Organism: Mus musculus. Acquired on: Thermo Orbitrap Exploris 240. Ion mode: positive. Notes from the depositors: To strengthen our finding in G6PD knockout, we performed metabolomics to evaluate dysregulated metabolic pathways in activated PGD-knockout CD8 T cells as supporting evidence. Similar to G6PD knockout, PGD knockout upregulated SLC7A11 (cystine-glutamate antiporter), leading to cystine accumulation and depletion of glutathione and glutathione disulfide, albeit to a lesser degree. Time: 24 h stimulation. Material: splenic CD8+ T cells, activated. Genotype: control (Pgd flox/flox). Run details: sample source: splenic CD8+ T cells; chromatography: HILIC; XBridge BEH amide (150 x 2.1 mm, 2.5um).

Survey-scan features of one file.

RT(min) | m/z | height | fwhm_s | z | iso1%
12.99 | 326.041 | 8.9e4 | 5 | - | -
12.99 | 337.142 | 7.3e4 | 19 | - | -
12.99 | 164.092 | 5.5e4 | 10 | - | -
12.99 | 395.195 | 4.5e4 | 20 | - | -
12.99 | 186.087 | 4.4e4 | 13 | - | -
12.99 | 248.113 | 3.8e4 | 6 | - | -
12.99 | 198.124 | 3.8e4 | 9 | - | -
12.99 | 266.105 | 3.7e4 | 18 | - | -
13.01 | 376.993 | 1.9e5 | 5 | - | -
13.01 | 454.110 | 1.5e5 | 16 | 1 | 21
13.01 | 333.086 | 1.4e5 | 25 | 1 | 17
13.01 | 304.060 | 1.3e5 | 6 | - | -
13.01 | 288.065 | 1.2e5 | 15 | - | -
13.01 | 378.990 | 1.0e5 | 5 | - | -
13.01 | 432.280 | 9.4e4 | 116 | 1 | 21
13.01 | 486.070 | 8.7e4 | 5 | - | -
13.01 | 506.278 | 7.3e4 | 66 | - | -
13.01 | 333.006 | 7.1e4 | 10 | - | -
13.01 | 380.989 | 6.7e4 | 5 | - | -
13.01 | 392.193 | 6.5e4 | 7 | - | -
13.03 | 144.102 | 5.3e5 | 7 | 1 | 6
13.03 | 502.064 | 3.1e5 | 5 | - | -
13.03 | 192.024 | 1.4e5 | 6 | - | -
13.03 | 339.077 | 1.1e5 | 5 | - | -
13.03 | 501.080 | 1.1e5 | 5 | - | -
13.03 | 338.093 | 7.1e4 | 10 | - | -
13.03 | 361.059 | 4.5e4 | 7 | - | -
13.05 | 350.015 | 1.8e5 | 11 | - | -
13.05 | 170.042 | 1.7e5 | 9 | - | -
13.05 | 504.061 | 1.6e5 | 5 | - | -
13.05 | 317.095 | 1.2e5 | 7 | - | -
13.05 | 506.060 | 1.1e5 | 5 | - | -
13.05 | 147.070 | 9.7e4 | 10 | - | -
13.05 | 275.135 | 8.4e4 | 10 | - | -
13.05 | 130.044 | 7.8e4 | 7 | - | -
13.05 | 649.118 | 7.4e4 | 5 | - | -
13.05 | 191.980 | 7.1e4 | 12 | - | -
13.05 | 505.077 | 5.3e4 | 6 | - | -
13.07 | 301.205 | 2.1e5 | 69 | - | -
13.07 | 295.113 | 1.8e5 | 6 | - | -
13.07 | 268.995 | 1.4e5 | 7 | - | -
13.07 | 131.034 | 1.1e5 | 7 | - | -
13.07 | 356.027 | 9.6e4 | 6 | - | -
13.07 | 503.079 | 9.2e4 | 6 | - | -
13.07 | 245.006 | 8.7e4 | 7 | - | -
13.07 | 279.012 | 6.2e4 | 7 | - | -
13.07 | 502.096 | 6.1e4 | 6 | - | -
13.07 | 308.091 | 5.9e4 | 9 | - | -
13.07 | 270.994 | 5.8e4 | 6 | - | -
13.07 | 677.243 | 4.1e4 | 14 | 2 | 68
13.07 | 497.069 | 3.7e4 | 7 | - | -
13.09 | 351.033 | 2.8e5 | 6 | 1 | 9
13.09 | 264.001 | 2.6e5 | 7 | 1 | 7
13.09 | 810.133 | 1.5e5 | 6 | 1 | 27
13.09 | 350.049 | 1.4e5 | 7 | - | -
13.09 | 227.658 | 1.3e5 | 22 | - | -
13.09 | 294.129 | 1.2e5 | 7 | - | -
13.09 | 149.057 | 1.2e5 | 7 | - | -
13.09 | 263.017 | 9.8e4 | 7 | - | -
13.09 | 355.043 | 9.0e4 | 6 | - | -
13.09 | 131.047 | 8.8e4 | 9 | - | -
13.09 | 497.102 | 7.8e4 | 6 | - | -
13.09 | 352.045 | 5.7e4 | 6 | - | -
13.09 | 268.011 | 4.9e4 | 9 | - | -
13.09 | 149.083 | 4.2e4 | 12 | - | -
13.09 | 354.059 | 4.0e4 | 6 | - | -
13.11 | 168.077 | 7.9e4 | 15 | - | -
13.11 | 337.109 | 7.6e4 | 14 | - | -
13.11 | 316.111 | 7.4e4 | 11 | - | -
13.11 | 148.067 | 6.9e4 | 7 | - | -
13.11 | 219.134 | 5.1e4 | 10 | - | -
13.11 | 349.065 | 4.0e4 | 11 | - | -
13.11 | 265.013 | 3.7e4 | 9 | - | -
13.13 | 151.048 | 4.0e5 | 14 | 1 | 6
13.13 | 152.032 | 3.6e5 | 14 | 1 | 4
13.13 | 147.073 | 3.5e5 | 6 | - | -
13.13 | 191.040 | 1.8e5 | 17 | - | -
13.13 | 262.128 | 1.7e5 | 5 | - | -
13.13 | 130.054 | 1.3e5 | 10 | - | -
13.13 | 175.071 | 1.0e5 | 6 | - | -
13.13 | 276.144 | 1.0e5 | 6 | - | -
13.13 | 130.055 | 6.2e4 | 15 | - | -
13.13 | 385.129 | 6.0e4 | 9 | - | -
13.13 | 420.332 | 5.4e4 | 64 | - | -
13.15 | 293.145 | 4.0e5 | 11 | 1 | 9
13.15 | 315.127 | 2.6e5 | 10 | 1 | 9
13.15 | 147.081 | 2.6e5 | 6 | - | -
13.15 | 185.032 | 2.3e5 | 15 | - | -
13.15 | 147.082 | 9.2e4 | 9 | - | -
13.15 | 147.083 | 7.2e4 | 13 | - | -
13.15 | 241.184 | 4.7e4 | 63 | - | -
13.15 | 160.108 | 4.1e4 | 8 | - | -
13.15 | 297.202 | 3.8e4 | 35 | - | -
13.15 | 309.022 | 3.6e4 | 9 | - | -
13.15 | 279.130 | 3.6e4 | 9 | - | -
13.17 | 217.129 | 6.4e5 | 9 | 1 | 7
13.17 | 364.128 | 1.6e5 | 6 | - | -
13.17 | 205.129 | 1.5e5 | 14 | - | -
13.17 | 337.018 | 1.3e5 | 7 | - | -
13.17 | 301.112 | 6.5e4 | 9 | - | -
